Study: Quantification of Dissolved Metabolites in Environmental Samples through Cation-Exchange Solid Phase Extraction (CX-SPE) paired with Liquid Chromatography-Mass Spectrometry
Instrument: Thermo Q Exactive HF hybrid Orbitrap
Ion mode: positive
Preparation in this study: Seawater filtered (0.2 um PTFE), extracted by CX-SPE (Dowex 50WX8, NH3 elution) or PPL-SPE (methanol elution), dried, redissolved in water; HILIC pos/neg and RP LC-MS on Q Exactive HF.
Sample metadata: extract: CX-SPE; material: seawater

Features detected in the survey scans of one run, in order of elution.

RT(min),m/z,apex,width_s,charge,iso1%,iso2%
5.08,181.113,2.1e4,12,-,-,-
5.08,392.192,2.0e4,22,-,-,-
5.08,493.327,1.9e4,11,-,-,-
5.08,167.118,1.8e4,10,-,-,-
5.08,385.197,1.7e4,15,-,-,-
5.09,680.995,7.6e4,20,-,-,-
5.09,192.945,5.7e4,18,-,-,-
5.09,382.110,3.7e4,10,-,-,-
5.09,148.993,3.0e4,20,-,-,-
5.09,620.944,3.0e4,22,-,-,-
5.09,388.197,2.4e4,14,-,-,-
5.09,315.158,2.0e4,8,-,-,-
5.09,220.169,1.9e4,10,-,-,-
5.09,316.176,1.8e4,36,-,-,-
5.09,218.211,1.8e4,14,-,-,-
5.09,245.096,1.7e4,8,-,-,-
5.09,410.374,1.6e4,8,-,-,-
5.11,228.123,1.0e5,255,-,-,-
5.11,615.120,7.3e4,17,-,-,-
5.11,489.010,5.8e4,19,-,-,-
5.11,487.654,5.2e4,15,-,-,-
5.11,244.134,4.3e4,172,-,-,-
5.11,284.197,4.2e4,30,-,-,-
5.11,572.632,3.8e4,5,-,-,-
5.11,277.922,3.2e4,16,-,-,-
5.11,211.294,2.6e4,49,-,-,-
5.11,298.176,2.6e4,79,-,-,-
5.11,240.142,2.5e4,43,-,-,-
5.11,323.175,2.4e4,10,-,-,-
5.11,224.092,2.4e4,22,-,-,-
5.11,209.129,2.3e4,68,-,-,-
5.11,741.231,2.1e4,7,-,-,-
5.11,593.198,2.0e4,7,-,-,-
5.11,202.108,2.0e4,30,-,-,-
5.11,530.645,1.9e4,17,-,-,-
5.11,452.322,1.9e4,7,-,-,-
5.11,328.202,1.6e4,10,-,-,-
5.11,321.051,1.6e4,8,-,-,-
5.12,384.222,7.5e4,252,-,-,-
5.12,223.977,6.5e4,299,-,-,-
5.12,292.015,6.3e4,259,-,-,-
5.12,401.248,4.8e4,166,-,-,-
5.12,123.941,3.4e4,18,-,-,-
5.12,424.599,3.2e4,13,-,-,-
5.12,252.138,2.3e4,12,-,-,-
5.12,212.901,2.2e4,29,-,-,-
5.12,663.454,2.0e4,20,-,-,-
5.12,354.051,1.9e4,6,-,-,-
5.12,258.243,1.8e4,9,-,-,-
5.12,256.264,1.7e4,25,-,-,-
5.12,310.311,1.7e4,6,-,-,-
5.14,246.134,3.1e4,56,-,-,-
5.14,158.081,2.8e4,72,-,-,-
5.14,420.006,2.6e4,18,-,-,-
5.14,288.144,2.2e4,70,-,-,-
5.14,370.234,2.1e4,5,-,-,-
5.14,382.201,2.0e4,13,-,-,-
5.14,105.034,1.9e4,11,-,-,-
5.14,211.169,1.6e4,18,-,-,-
5.15,700.098,3.0e4,17,-,-,-
5.15,211.108,2.5e4,10,-,-,-
5.15,227.251,2.3e4,19,-,-,-
5.15,314.179,2.3e4,69,-,-,-
5.15,226.054,1.9e4,39,-,-,-
5.15,371.327,1.9e4,22,-,-,-
5.15,363.192,1.9e4,12,-,-,-
5.15,136.101,1.9e4,9,-,-,-
5.15,422.203,1.7e4,10,-,-,-
5.15,158.118,1.7e4,7,-,-,-
5.15,406.057,1.6e4,7,-,-,-
5.15,61.062,1.6e4,5,-,-,-
5.17,329.171,2.4e4,19,-,-,-
5.17,215.103,2.4e4,37,-,-,-
5.17,196.097,1.8e4,9,-,-,-
5.17,277.155,1.7e4,14,-,-,-
5.17,110.080,1.6e4,6,-,-,-
5.18,181.102,7.1e4,16,-,-,-
5.18,120.081,7.0e4,14,-,-,-
5.18,67.030,2.2e4,20,-,-,-
5.20,127.050,5.2e4,49,-,-,-
5.20,225.123,1.9e4,8,-,-,-
5.20,280.170,1.8e4,8,-,-,-
5.22,166.086,6.5e4,16,-,-,-
5.22,134.090,2.8e4,23,-,-,-
5.23,132.056,2.1e4,10,-,-,-
5.23,244.118,2.1e4,29,-,-,-
5.23,212.165,2.1e4,21,-,-,-
5.23,150.092,2.0e4,5,-,-,-
5.23,416.021,1.9e4,9,-,-,-
5.23,397.398,1.6e4,7,-,-,-
5.23,215.088,1.4e4,12,-,-,-
5.25,151.092,3.9e4,26,-,-,-
5.25,226.211,1.8e4,10,-,-,-
5.26,213.094,1.1e5,11,-,-,-
5.26,163.123,1.7e4,11,-,-,-
5.28,313.996,5.7e4,227,-,-,-
5.28,173.130,2.6e4,13,-,-,-
5.28,194.129,1.8e4,36,-,-,-
5.28,82.049,1.7e4,7,-,-,-
5.28,222.113,1.5e4,14,-,-,-
5.29,127.125,4.1e4,13,-,-,-
5.29,717.127,2.0e4,24,-,-,-
5.29,177.114,2.0e4,8,-,-,-
5.29,61.062,1.7e4,10,-,-,-
5.31,251.055,3.0e4,54,-,-,-
5.31,224.100,2.9e4,160,-,-,-
5.31,227.248,2.1e4,16,-,-,-
5.31,131.082,1.9e4,10,-,-,-
5.31,357.967,1.7e4,6,-,-,-
5.33,86.097,1.6e4,7,-,-,-
5.34,234.185,1.6e4,7,-,-,-
5.34,209.013,1.5e4,12,-,-,-
5.36,178.986,2.4e4,82,-,-,-
5.36,388.197,2.1e4,9,-,-,-
5.36,335.978,1.7e4,8,-,-,-
5.36,146.118,1.6e4,9,-,-,-
5.36,138.969,1.5e4,6,-,-,-
5.37,157.170,5.0e4,116,-,-,-
5.37,536.165,2.0e4,14,-,-,-
5.37,401.207,1.4e4,5,-,-,-
5.39,163.108,2.4e4,17,-,-,-
5.39,134.097,1.5e4,9,-,-,-
5.40,100.087,2.0e4,35,-,-,-
5.40,180.113,1.8e4,20,-,-,-
5.40,152.118,1.6e4,6,-,-,-
5.42,96.058,2.6e4,7,-,-,-
5.42,220.169,1.9e4,20,-,-,-
5.42,204.125,1.7e4,7,-,-,-
5.42,188.129,1.7e4,9,-,-,-
5.42,115.051,1.5e4,8,-,-,-
5.44,100.040,2.3e4,23,-,-,-
5.44,150.113,2.2e4,37,-,-,-
5.44,314.179,1.9e4,8,-,-,-
5.44,335.159,1.8e4,12,-,-,-
5.44,363.192,1.8e4,9,-,-,-
5.44,167.082,1.7e4,19,-,-,-
5.44,410.374,1.7e4,12,-,-,-
5.44,357.967,1.4e4,5,-,-,-
5.45,155.082,3.2e4,33,-,-,-
5.45,140.959,1.6e4,11,-,-,-
5.45,245.096,1.6e4,14,-,-,-
5.47,245.113,1.9e4,12,-,-,-
5.47,289.176,1.5e4,11,-,-,-
5.48,475.143,2.3e4,8,-,-,-
5.48,252.138,1.9e4,22,-,-,-
5.48,108.081,1.8e4,15,-,-,-
5.48,146.081,1.6e4,18,-,-,-
5.48,230.118,1.6e4,23,-,-,-
5.48,457.030,1.6e4,8,-,-,-
5.48,225.123,1.5e4,10,-,-,-
5.50,114.067,1.1e5,20,-,-,-
5.50,198.149,2.8e4,164,-,-,-
5.50,151.033,2.3e4,85,-,-,-
5.50,416.021,2.0e4,8,-,-,-
5.50,132.056,1.7e4,5,-,-,-
5.50,328.202,1.7e4,8,-,-,-
5.50,371.327,1.7e4,10,-,-,-
5.50,94.053,1.7e4,7,-,-,-
5.50,134.097,1.6e4,6,-,-,-
5.51,340.123,3.0e4,43,-,-,-
5.51,137.071,2.9e4,182,-,-,-
5.51,245.079,2.7e4,49,-,-,-
5.51,126.077,2.6e4,7,-,-,-
5.51,391.190,2.2e4,29,-,-,-
5.51,504.123,1.8e4,13,-,-,-
5.53,193.002,3.5e4,223,-,-,-
5.53,108.056,2.2e4,31,-,-,-
5.53,115.123,1.6e4,6,-,-,-
5.55,280.170,2.2e4,22,-,-,-
5.55,240.233,1.7e4,12,-,-,-
5.56,207.124,2.2e4,39,-,-,-
5.58,339.265,2.1e4,24,-,-,-
5.59,97.084,9.3e4,5,-,-,-
5.59,226.122,3.2e4,60,-,-,-
5.59,212.901,2.7e4,35,-,-,-
5.59,211.294,2.6e4,29,-,-,-
5.59,154.086,2.0e4,21,-,-,-
5.59,224.092,1.9e4,11,-,-,-
5.61,84.045,2.0e4,64,-,-,-
5.62,186.222,4.7e4,212,-,-,-
5.64,297.049,2.8e4,18,-,-,-
5.64,144.928,2.8e4,32,-,-,-
5.64,466.991,2.4e4,42,-,-,-
5.64,382.201,2.4e4,30,-,-,-
5.64,308.197,2.3e4,13,-,-,-
5.64,211.108,2.0e4,15,-,-,-
5.66,126.078,3.2e4,18,-,-,-
5.66,178.058,3.1e4,49,-,-,-
5.66,475.143,1.9e4,4,-,-,-
5.66,397.398,1.9e4,8,-,-,-
5.66,67.030,1.8e4,20,-,-,-
5.67,107.050,3.9e4,245,-,-,-
5.67,506.040,2.7e4,77,-,-,-
5.67,179.064,2.3e4,12,-,-,-
5.67,428.384,2.0e4,15,-,-,-
5.67,226.211,2.0e4,10,-,-,-
5.67,695.145,1.8e4,7,-,-,-
5.69,93.034,2.8e4,212,-,-,-
5.69,216.096,2.4e4,18,-,-,-
5.69,82.049,2.3e4,16,-,-,-
5.69,232.062,2.1e4,22,-,-,-
5.69,258.243,2.1e4,12,-,-,-
5.69,164.107,2.1e4,85,-,-,-
5.69,370.186,1.9e4,10,-,-,-
5.69,286.202,1.9e4,17,-,-,-
5.69,416.021,1.8e4,7,-,-,-
5.69,371.327,1.7e4,7,-,-,-
5.69,163.087,1.4e4,7,-,-,-
5.70,96.056,5.8e4,23,-,-,-
5.70,105.074,3.2e4,104,-,-,-
5.70,148.112,3.0e4,45,-,-,-
5.70,434.039,1.9e4,9,-,-,-
5.70,108.081,1.8e4,8,-,-,-
5.70,86.097,1.6e4,7,-,-,-
5.72,112.062,4.8e4,9,-,-,-
5.72,120.056,3.5e4,18,-,-,-
5.72,106.066,2.8e4,8,-,-,-
5.72,128.071,2.3e4,21,-,-,-
5.72,164.118,1.9e4,9,-,-,-
5.72,215.088,1.8e4,10,-,-,-
5.73,312.041,2.4e4,6,-,-,-
5.73,70.041,2.2e4,11,-,-,-
5.73,212.165,2.1e4,16,-,-,-
5.73,165.139,2.0e4,8,-,-,-
5.75,391.190,2.3e4,15,-,-,-
5.75,217.107,2.3e4,62,-,-,-
5.75,258.279,1.7e4,9,-,-,-
5.76,239.149,3.0e4,98,-,-,-
5.76,105.034,2.4e4,22,-,-,-
5.78,70.066,1.0e5,16,-,-,-
5.78,240.142,2.5e4,35,-,-,-
5.78,261.121,2.5e4,34,-,-,-
5.78,96.058,2.5e4,18,-,-,-
5.78,103.956,2.4e4,24,-,-,-
5.78,226.053,2.1e4,11,-,-,-
5.79,117.066,3.2e4,134,-,-,-
5.79,158.097,2.9e4,149,-,-,-
5.79,121.029,2.8e4,180,-,-,-
5.79,152.071,2.5e4,41,-,-,-
5.79,695.145,2.3e4,5,-,-,-
5.82,290.269,6.9e4,405,-,-,-
5.82,722.510,3.8e4,31,-,-,-
5.82,663.454,3.5e4,22,-,-,-
5.82,399.347,2.9e4,52,-,-,-
5.82,82.053,2.6e4,6,-,-,-
5.82,371.229,2.3e4,98,-,-,-
5.82,244.118,2.1e4,12,-,-,-
5.82,504.124,2.0e4,5,-,-,-
5.84,429.279,4.0e4,30,-,-,-
5.84,153.077,2.7e4,128,-,-,-
5.84,67.030,2.6e4,10,-,-,-
5.84,493.327,2.2e4,14,-,-,-
5.86,136.022,7.7e4,332,-,-,-
5.86,143.118,2.7e4,35,-,-,-
5.86,235.075,2.6e4,11,-,-,-
5.86,209.129,2.1e4,7,-,-,-
5.86,406.057,2.0e4,11,-,-,-
5.87,503.124,8.2e4,81,-,-,-
5.87,246.243,4.7e4,249,-,-,-
5.87,353.207,4.0e4,147,-,-,-
5.87,345.181,2.7e4,173,-,-,-
5.87,215.088,2.6e4,8,-,-,-
5.87,318.301,2.5e4,30,-,-,-
5.87,198.149,2.4e4,8,-,-,-
5.87,251.223,2.1e4,21,-,-,-
5.87,289.176,2.0e4,11,-,-,-
5.89,331.202,3.6e4,49,-,-,-
5.89,512.504,3.3e4,6,-,-,-
5.89,215.103,2.9e4,19,-,-,-
5.89,475.143,1.9e4,7,-,-,-
5.90,91.042,4.0e4,36,-,-,-
5.90,329.280,3.5e4,13,-,-,-
5.90,352.047,2.9e4,23,-,-,-
5.90,88.022,2.4e4,12,-,-,-
5.90,124.040,2.3e4,25,-,-,-
5.92,78.035,5.7e4,23,-,-,-
5.92,79.042,4.8e4,25,-,-,-
5.92,445.667,4.4e4,45,-,-,-
5.92,297.160,4.3e4,50,-,-,-
5.92,198.185,3.7e4,65,-,-,-
5.92,139.988,3.6e4,31,-,-,-
5.92,467.147,3.5e4,45,-,-,-
5.92,313.143,3.2e4,38,-,-,-
5.92,244.264,3.1e4,29,-,-,-
5.92,97.051,2.7e4,19,-,-,-
5.92,211.108,2.5e4,5,-,-,-
5.92,167.118,2.4e4,7,-,-,-
5.92,84.058,1.6e4,9,-,-,-
5.93,131.082,3.0e4,34,-,-,-
5.93,505.120,3.0e4,7,-,-,-
5.93,421.174,2.5e4,10,-,-,-
5.93,540.535,2.3e4,22,-,-,-
5.95,371.327,2.3e4,11,-,-,-
5.96,243.149,6.1e4,16,-,-,-
5.96,95.050,2.5e4,6,-,-,-
5.98,201.131,6.2e4,24,-,-,-
5.98,139.098,5.2e4,13,-,-,-
5.98,302.305,4.7e4,38,-,-,-
5.98,114.067,4.0e4,68,-,-,-
5.98,166.050,3.3e4,18,-,-,-
5.98,345.181,3.2e4,21,-,-,-
5.98,140.118,2.9e4,4,-,-,-
5.98,281.150,2.7e4,15,-,-,-
5.98,82.946,2.3e4,47,-,-,-
5.99,144.081,4.7e4,33,-,-,-
5.99,371.093,4.4e4,17,-,-,-
5.99,680.481,3.6e4,64,-,-,-
5.99,398.125,3.5e4,71,-,-,-
5.99,61.062,3.1e4,12,-,-,-
5.99,142.522,3.0e4,11,-,-,-
5.99,506.039,3.0e4,15,-,-,-
5.99,108.081,2.7e4,12,-,-,-
5.99,117.066,2.6e4,7,-,-,-
6.01,140.639,9.5e4,18,-,-,-
6.01,141.511,9.2e4,18,-,-,-
6.01,70.066,6.8e4,14,-,-,-
6.01,144.087,6.0e4,12,-,-,-
6.01,294.952,5.9e4,80,-,-,-
6.01,141.197,4.6e4,19,-,-,-
6.01,275.278,4.0e4,38,-,-,-
6.01,155.087,3.5e4,27,-,-,-
6.01,318.300,2.9e4,5,-,-,-
6.01,261.121,2.9e4,36,-,-,-
6.02,126.078,3.8e4,14,-,-,-
6.02,117.103,1.8e4,12,-,-,-
6.04,474.144,5.3e4,32,-,-,-
6.04,461.139,4.3e4,53,-,-,-
6.04,430.019,3.6e4,12,-,-,-
6.04,406.203,3.5e4,14,-,-,-
6.04,120.067,3.4e4,8,-,-,-
6.04,145.076,2.8e4,4,-,-,-
6.04,283.166,2.3e4,26,-,-,-
6.05,277.199,5.0e4,96,-,-,-
6.05,164.062,4.8e4,24,-,-,-
6.05,399.972,3.5e4,26,-,-,-
6.05,95.070,3.0e4,18,-,-,-
6.05,211.108,2.8e4,24,-,-,-
6.07,721.507,8.0e4,27,-,-,-
6.07,96.077,6.2e4,16,-,-,-
6.07,352.162,4.7e4,21,-,-,-
6.07,198.120,3.8e4,11,-,-,-
6.07,358.163,3.8e4,43,-,-,-
6.07,268.155,2.3e4,6,-,-,-
6.07,127.050,2.3e4,10,-,-,-
6.08,227.244,5.2e4,25,-,-,-
6.08,145.986,4.2e4,13,-,-,-
6.08,113.079,3.7e4,20,-,-,-
6.08,717.127,3.3e4,20,-,-,-
6.08,94.053,3.0e4,7,-,-,-
6.08,403.234,2.7e4,22,-,-,-
6.08,251.223,2.4e4,8,-,-,-
6.10,137.108,3.4e4,20,-,-,-
6.10,68.050,2.7e4,116,-,-,-
6.10,113.060,2.6e4,24,-,-,-
6.12,105.045,1.0e5,4,-,-,-
6.12,99.094,3.9e4,19,-,-,-
6.12,220.133,2.8e4,89,-,-,-
6.13,286.249,5.8e4,16,-,-,-
6.13,411.260,3.2e4,72,-,-,-
6.15,144.087,3.9e4,5,-,-,-
6.15,193.002,3.4e4,22,-,-,-
6.15,167.093,2.9e4,87,-,-,-
6.15,100.087,2.1e4,16,-,-,-
6.15,108.069,1.6e4,5,-,-,-
6.16,98.061,2.5e4,33,-,-,-
6.18,550.709,3.7e4,60,-,-,-
6.18,502.920,2.6e4,9,-,-,-
6.18,314.179,2.6e4,49,-,-,-
6.18,144.927,2.4e4,27,-,-,-
6.18,152.107,2.0e4,25,-,-,-
6.18,392.192,1.7e4,5,-,-,-
6.19,105.045,1.1e5,4,-,-,-
6.19,156.102,2.7e4,53,-,-,-
6.19,227.184,2.5e4,15,-,-,-
6.19,113.084,2.0e4,8,-,-,-
6.21,225.033,7.5e4,18,-,-,-
6.21,492.324,6.3e4,225,-,-,-
6.21,198.149,3.8e4,33,-,-,-
6.21,506.040,3.5e4,12,-,-,-
6.21,245.079,2.9e4,36,-,-,-
6.21,136.076,2.7e4,26,-,-,-
6.21,178.986,2.5e4,6,-,-,-
6.21,244.118,2.2e4,13,-,-,-
6.21,146.067,2.1e4,6,-,-,-
6.21,209.129,1.9e4,8,-,-,-
6.21,182.118,1.9e4,7,-,-,-
6.22,126.086,2.8e4,64,-,-,-
6.22,194.129,2.1e4,37,-,-,-
6.22,298.176,1.7e4,11,-,-,-
6.24,244.264,2.2e4,30,-,-,-
6.24,344.228,2.1e4,18,-,-,-
6.24,258.243,1.9e4,10,-,-,-
6.24,103.956,1.8e4,15,-,-,-
6.24,140.107,1.6e4,10,-,-,-
6.26,84.081,2.7e4,39,-,-,-
6.26,430.020,2.5e4,9,-,-,-
6.26,579.688,2.5e4,11,-,-,-
6.26,371.229,2.3e4,19,-,-,-
6.26,388.196,1.9e4,8,-,-,-
6.26,663.453,1.8e4,6,-,-,-
